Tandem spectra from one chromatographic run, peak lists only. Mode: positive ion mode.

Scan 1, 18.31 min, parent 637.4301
109.1021=6;
127.1115=15;
137.1306=5;
159.0797=27;
161.0942=22;
162.1019=6;
173.0925=7;
175.1145=16;
187.1107=7;
189.0956=6;
203.1409=7;
213.1374=6;
227.1464=13;
229.1612=10;
239.1437=5;
243.1703=6;
245.1557=8;
265.1846=7;
281.1897=6;
283.2034=95;
284.2123=20;
285.2012=8;
299.1972=11;
301.2150=100;
302.2180=23;
319.2253=32;
320.2321=7;
321.2334=5

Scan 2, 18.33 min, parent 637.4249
109.0993=5;
123.1180=6;
127.1109=8;
147.0787=6;
159.0800=17;
161.0954=27;
173.0937=13;
175.1105=10;
177.0973=7;
199.1121=9;
201.1293=9;
203.1505=4;
215.1530=4;
227.1459=7;
243.1402=5;
243.1747=5;
273.2216=5;
283.2077=81;
284.2068=25;
284.2470=8;
285.2022=5;
299.1877=6;
301.2157=100;
302.2189=27;
319.2250=21;
331.2201=4

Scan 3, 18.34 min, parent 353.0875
135.0432=100;
136.0458=16;
149.0224=16;
173.0491=6;
281.2136=7;
293.0847=4;
323.0863=15

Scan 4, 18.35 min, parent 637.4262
109.0971=11;
111.1190=7;
112.1181=5;
123.1146=7;
127.1102=10;
159.0805=10;
161.0954=22;
171.0802=5;
173.0940=14;
175.1061=9;
177.0920=5;
185.0896=5;
189.1359=5;
199.1155=6;
201.1445=6;
203.1553=5;
213.1229=5;
227.1459=10;
229.1609=4;
273.2162=8;
283.2056=74;
284.2085=20;
301.2143=100;
302.2221=27;
303.2214=5;
319.2236=22;
320.2345=6;
331.2174=5

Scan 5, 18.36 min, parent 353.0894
109.1036=5;
135.0435=100;
136.0444=11;
149.0248=11;
203.0551=7;
323.0987=4

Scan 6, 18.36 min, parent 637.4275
109.0998=8;
123.1156=4;
127.1132=7;
147.0801=10;
159.0785=27;
161.0933=25;
171.0723=8;
173.0983=6;
174.0968=5;
175.1098=15;
176.1191=5;
177.0878=6;
178.0936=6;
185.0939=10;
199.1155=12;
203.1451=5;
213.1276=7;
227.1448=18;
245.1496=11;
283.2059=100;
284.2077=24;
301.2158=99;
302.2169=21;
302.3074=5;
303.2285=5;
319.2274=21;
320.2250=8;
580.2043=5

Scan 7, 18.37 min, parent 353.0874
135.0432=100;
136.0454=9;
149.0209=12;
323.0860=14

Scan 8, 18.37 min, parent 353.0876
135.0436=100;
136.0495=12;
149.0235=14;
203.0673=5;
323.0933=7

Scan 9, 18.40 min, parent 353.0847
135.0428=100;
136.0451=11;
149.0226=16;
201.0518=5;
323.0895=5

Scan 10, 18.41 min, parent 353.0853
135.0433=100;
136.0481=12;
149.0232=16;
201.0504=5;
323.0901=7

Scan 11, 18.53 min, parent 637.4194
83.0855=6;
109.0979=9;
159.0806=12;
161.0967=35;
162.1044=6;
173.1015=13;
175.1083=7;
177.0959=11;
185.0970=11;
187.1066=6;
199.1091=8;
201.1218=10;
215.1419=6;
227.1396=21;
228.1459=6;
231.1263=7;
273.2235=7;
274.2120=7;
281.1961=15;
283.2094=100;
284.2086=18;
284.2556=8;
299.1924=10;
301.2148=86;
302.2169=14;
317.2012=8;
319.2207=40;
320.2296=13

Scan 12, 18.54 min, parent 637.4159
99.0810=7;
109.1012=8;
123.1158=14;
126.1068=8;
127.1142=16;
159.0760=27;
161.0961=43;
162.0974=8;
175.1127=10;
177.0883=11;
184.1091=7;
185.0976=22;
199.1262=9;
227.1461=12;
228.1466=9;
229.1556=9;
241.1592=7;
243.1342=9;
245.1492=9;
281.1860=7;
283.2097=97;
284.2070=36;
299.2012=19;
301.2160=100;
302.2170=21;
303.2331=7;
319.2220=46;
320.2222=10

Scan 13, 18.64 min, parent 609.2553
159.0851=40;
159.1077=66;
227.1435=90;
241.1609=80;
255.1530=42;
257.1477=67;
259.1649=100;
260.1953=45;
291.2540=45;
301.2177=54;
572.3583=48

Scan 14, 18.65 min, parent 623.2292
267.2061=26;
291.1843=28;
545.2230=26;
573.2044=39;
591.2211=26;
595.2693=29;
605.1812=25;
605.2451=100;
606.2422=68;
607.2584=25

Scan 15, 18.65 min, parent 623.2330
212.1452=20;
257.1532=35;
283.1931=34;
301.2127=20;
545.2202=47;
573.2088=22;
574.2039=21;
605.2433=100;
606.2491=70;
607.2921=22

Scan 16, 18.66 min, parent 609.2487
145.0726=37;
177.1080=31;
241.1578=100;
242.1566=36;
257.1518=60

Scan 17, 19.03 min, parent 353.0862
97.0997=5;
109.1010=6;
135.0452=100;
136.0444=12;
138.0475=6;
149.0245=13;
203.0710=6;
323.0891=17;
323.1391=9

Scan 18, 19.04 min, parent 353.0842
79.0536=8;
95.0870=6;
121.0955=5;
135.0427=100;
136.0445=10;
143.0438=5;
149.0215=16;
203.0708=6;
245.2318=5;
323.0931=10

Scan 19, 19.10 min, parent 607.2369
227.1445=36;
239.1643=28;
241.1574=38;
243.0946=29;
257.1568=100;
299.1997=32;
317.2125=24;
548.2321=29;
580.2333=30

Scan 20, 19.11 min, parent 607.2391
227.1411=65;
229.1593=65;
239.1458=58;
243.1442=50;
245.1233=60;
257.1541=100;
259.1694=74;
299.1928=69;
303.2781=47;
543.3594=51

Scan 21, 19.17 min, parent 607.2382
147.0783=28;
159.0772=32;
227.1484=58;
239.1449=74;
257.1513=100;
258.1664=39;
299.2671=31;
335.2660=26;
547.2255=69;
579.2576=72

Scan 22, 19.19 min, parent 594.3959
85.0638=6;
147.0808=7;
159.0781=11;
171.0740=5;
193.0881=6;
197.1359=5;
211.1503=12;
227.1418=38;
228.1506=5;
229.1578=30;
230.1658=6;
239.1397=27;
240.1905=5;
241.1616=8;
257.1548=100;
257.2389=5;
258.1542=24;
259.1552=8;
267.2121=21;
267.3110=6;
268.2131=11;
275.1613=11;
281.2241=7;
285.2379=6;
287.1568=9

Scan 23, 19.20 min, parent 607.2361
85.0648=17;
227.1435=37;
229.1615=21;
239.1459=26;
241.1539=13;
257.1498=100;
258.1599=30;
297.2405=12;
299.2022=17;
547.2252=25;
548.2545=20;
579.2745=28

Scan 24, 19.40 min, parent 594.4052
161.0952=8;
241.1591=100;
242.1637=16;
259.1695=40;
260.1694=18;
261.1793=4;
283.2114=7

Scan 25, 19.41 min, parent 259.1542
69.0716=8;
79.0514=8;
81.0707=8;
95.0854=8;
105.0682=8;
109.0673=7;
121.0660=8;
135.0800=10;
144.0553=8;
145.0695=9;
149.0918=9;
159.0800=58;
161.0951=60;
162.0975=9;
171.0856=11;
172.0780=11;
173.0942=19;
184.0919=11;
185.0963=100;
186.1010=16;
187.1056=8;
199.1105=33;
211.1203=12;
212.1213=10;
213.1287=9;
226.1415=11;
241.1599=26;
242.1647=8

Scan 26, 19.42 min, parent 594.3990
185.1003=4;
241.1590=100;
242.1624=14;
259.1707=34;
260.1734=8

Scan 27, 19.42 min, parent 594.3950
185.0944=7;
199.1080=5;
241.1576=100;
242.1597=14;
259.1715=37;
260.1680=7;
283.1978=4

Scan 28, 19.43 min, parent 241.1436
79.0459=5;
81.0706=9;
121.0658=13;
156.0862=5;
159.0806=21;
161.0909=13;
171.0799=20;
171.1127=7;
172.1167=9;
173.1044=11;
184.0888=7;
185.0964=100;
186.1001=26;
197.1012=13;
198.1024=5;
199.1097=25;
200.1133=6;
211.1073=9;
212.1308=9;
226.1828=5

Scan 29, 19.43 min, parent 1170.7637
241.1700=10;
259.1682=93;
260.1777=17;
261.1636=6;
276.1971=11;
277.1972=7;
577.3746=5;
594.4124=100;
595.4229=33;
595.5168=11;
596.4210=10

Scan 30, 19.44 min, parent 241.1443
81.0698=5;
133.0995=6;
157.1037=7;
159.0820=21;
160.0867=5;
161.0978=6;
168.1185=6;
171.0773=16;
173.0925=15;
174.0959=4;
185.0951=100;
186.0992=8;
187.0954=5;
197.0977=5;
198.0938=5;
199.1158=21;
200.1118=9;
211.1060=6;
212.1158=12;
213.1189=5;
213.1860=7;
226.1327=6

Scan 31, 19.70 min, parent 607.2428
133.0983=28;
173.0986=22;
227.1431=41;
257.1463=62;
258.1565=45;
299.2129=27;
547.2263=100;
547.2727=51

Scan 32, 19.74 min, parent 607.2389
177.1356=30;
200.1302=27;
239.1337=33;
257.1419=60;
547.2272=100;
547.3521=54;
548.1050=29;
548.2206=32;
548.3026=29

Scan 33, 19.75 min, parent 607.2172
239.1540=26;
257.1533=43;
547.2676=100;
548.2319=25;
579.2818=31

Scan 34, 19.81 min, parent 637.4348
69.0703=7;
123.1182=7;
159.0803=14;
161.0953=48;
173.0939=13;
175.1203=7;
201.1126=6;
201.1412=6;
213.1281=22;
215.1377=13;
216.1460=8;
229.1500=11;
244.1349=6;
271.2000=7;
281.2008=11;
285.2207=100;
286.2236=31;
299.1960=69;
300.2024=19;
301.2054=9;
303.2394=22;
313.2177=6;
317.2128=13;
469.7547=6;
583.4307=7;
584.4296=11;
585.4156=6;
601.4190=7

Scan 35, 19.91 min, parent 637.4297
109.0999=10;
123.1154=8;
127.1091=12;
133.0650=5;
141.1302=6;
147.0765=5;
159.0820=20;
161.0964=61;
162.0999=6;
173.0966=12;
175.1099=14;
189.1294=5;
201.1254=6;
213.1278=30;
214.1321=7;
215.1425=11;
225.1249=8;
229.1616=5;
281.1892=32;
282.1933=5;
284.2185=5;
285.2193=100;
286.2202=20;
299.1979=89;
300.2022=16;
303.2322=21;
317.2159=11;
601.4511=5

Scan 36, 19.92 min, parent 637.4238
121.0635=5;
147.0819=6;
159.0765=25;
161.0966=54;
162.0966=9;
173.0922=10;
175.1088=22;
176.1117=8;
185.0969=5;
189.1317=7;
213.1279=21;
215.1459=8;
225.1241=7;
229.1576=10;
271.2039=6;
281.1876=23;
282.1928=6;
283.2039=8;
285.2210=100;
286.2254=26;
299.1980=69;
300.2024=22;
301.2134=10;
303.2269=23;
317.2065=9;
318.2397=9;
584.4142=6;
601.4147=5

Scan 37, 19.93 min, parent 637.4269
127.1114=5;
141.1261=4;
147.0776=6;
159.0886=8;
161.0934=42;
171.0746=4;
173.0973=9;
175.1131=11;
185.0947=6;
201.1278=7;
213.1239=22;
215.1379=7;
215.1763=4;
229.1588=6;
281.1920=20;
282.1882=7;
283.1997=4;
285.2188=100;
286.2263=13;
299.2014=53;
300.2025=11;
303.2251=17;
304.2344=4;
317.2131=9

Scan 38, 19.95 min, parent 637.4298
109.1033=5;
123.1180=6;
127.1096=11;
159.0783=19;
161.0943=54;
171.0728=11;
173.0936=11;
175.1088=15;
201.1304=7;
211.1432=6;
213.1283=28;
215.1414=8;
229.1555=12;
271.2008=6;
281.1936=20;
282.1960=7;
283.2020=8;
283.2438=5;
285.2181=100;
286.2283=17;
299.1988=84;
300.2047=11;
301.2223=7;
303.2315=22;
304.2396=5;
317.2115=11;
331.2232=7;
583.4229=5

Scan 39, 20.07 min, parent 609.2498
255.1874=59;
591.2566=100;
592.2897=76

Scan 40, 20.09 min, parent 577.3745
159.0910=6;
161.0947=6;
185.0915=6;
189.1215=5;
201.1344=7;
225.1264=7;
227.1566=8;
241.1681=13;
253.1558=6;
281.1878=100;
282.1895=19;
283.1960=14;
300.1938=7;
301.2042=10;
302.2073=6;
493.2713=6

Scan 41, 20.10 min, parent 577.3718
95.0821=5;
121.1112=6;
123.1141=8;
133.0927=6;
159.0876=8;
161.0985=6;
173.1269=5;
185.0918=5;
187.1156=6;
225.1197=7;
227.1434=8;
227.1773=5;
239.1445=7;
241.1434=6;
243.2031=5;
259.1775=5;
281.1913=100;
282.1955=25;
283.2143=11;
284.2100=6;
299.2123=6;
301.2223=5;
314.2757=4;
445.8347=5

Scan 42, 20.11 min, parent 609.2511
239.1425=34;
241.1580=36;
312.1374=34;
477.2265=36;
550.2717=34;
559.4282=36;
591.2601=100

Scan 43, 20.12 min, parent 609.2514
299.2002=59;
531.2316=48;
549.2407=54;
591.2709=100;
592.9580=52

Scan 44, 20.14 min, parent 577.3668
95.0824=4;
107.0802=4;
123.1378=5;
147.0742=5;
159.0810=12;
161.0952=13;
163.1396=4;
171.0803=5;
173.0949=6;
187.0988=5;
199.1167=10;
203.1935=4;
225.1266=9;
227.1396=12;
241.1645=5;
243.1796=4;
257.1345=5;
259.1635=9;
281.1895=100;
282.1950=17;
283.2108=12;
295.2043=6;
299.2058=11;
301.2039=6;
544.4486=4

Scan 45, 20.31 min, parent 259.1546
69.0692=10;
81.0658=7;
105.0676=10;
121.0633=13;
133.1006=9;
135.0762=6;
141.0713=7;
147.0851=13;
147.1616=7;
159.0784=60;
161.0975=28;
162.0943=8;
171.0784=12;
172.0858=6;
173.0927=32;
175.1196=10;
181.0951=11;
185.0954=100;
186.1019=15;
197.1051=10;
198.1066=8;
199.1157=42;
211.1281=7;
212.1179=18;
213.1251=8;
225.1286=7;
226.1365=6;
241.1544=16

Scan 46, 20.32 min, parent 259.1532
69.0695=8;
81.0694=12;
121.0621=13;
133.0984=8;
135.0768=14;
141.0656=6;
147.0786=7;
149.0951=7;
157.1052=8;
159.0798=61;
160.0825=6;
161.0957=64;
161.1754=6;
162.0968=10;
171.0814=16;
173.0959=20;
175.1133=5;
184.0776=5;
185.0961=100;
186.0992=13;
187.1059=5;
197.0995=6;
199.1111=34;
200.1192=9;
212.1172=10;
213.1253=16;
227.1411=7;
241.1575=20

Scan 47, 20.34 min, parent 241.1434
79.0519=10;
81.0695=12;
121.0625=9;
135.0800=7;
141.0770=5;
142.0712=6;
143.0894=5;
147.0851=7;
149.0973=5;
157.0969=7;
158.0756=6;
159.0779=41;
160.0836=8;
161.0959=10;
171.0805=20;
171.1240=11;
172.0854=6;
173.0938=7;
184.0865=6;
185.0954=100;
186.1077=8;
197.0944=24;
198.0982=9;
199.1090=37;
200.1123=5;
211.1109=10;
212.1210=21;
226.1331=12

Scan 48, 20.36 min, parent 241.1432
81.0714=9;
95.0867=8;
105.0657=10;
121.0642=6;
131.0816=13;
135.0808=6;
141.0631=9;
147.0830=8;
157.0984=17;
159.0800=45;
160.0839=10;
161.0952=17;
171.0796=23;
173.0935=14;
174.0965=7;
178.0767=7;
184.0865=16;
185.0954=100;
186.0958=28;
187.1098=7;
197.0992=18;
198.0985=13;
199.1095=26;
200.1152=9;
201.1147=7;
212.1160=25;
213.1256=16;
226.1348=16

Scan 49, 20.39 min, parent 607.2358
99.0745=57;
191.0933=55;
227.1534=86;
241.1576=100;
257.1489=71;
257.1866=60;
314.1679=62

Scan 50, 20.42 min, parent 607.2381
135.1176=88;
141.0955=100

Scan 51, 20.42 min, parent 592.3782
69.0705=7;
159.0829=8;
161.1075=12;
171.1062=6;
187.0749=6;
215.1008=5;
239.1351=6;
241.1585=100;
242.1652=14;
253.2386=6;
259.1667=41;
260.1737=8;
281.1810=9;
283.2042=9;
299.2112=11;
299.2785=6;
301.2294=8;
317.2078=8;
321.3753=6

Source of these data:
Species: Eremophila phyllopoda
Mass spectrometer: micrOTOF-Q II
Sample: material: leaf extract; phylogenetic clade: h11; setting: eremean
Title: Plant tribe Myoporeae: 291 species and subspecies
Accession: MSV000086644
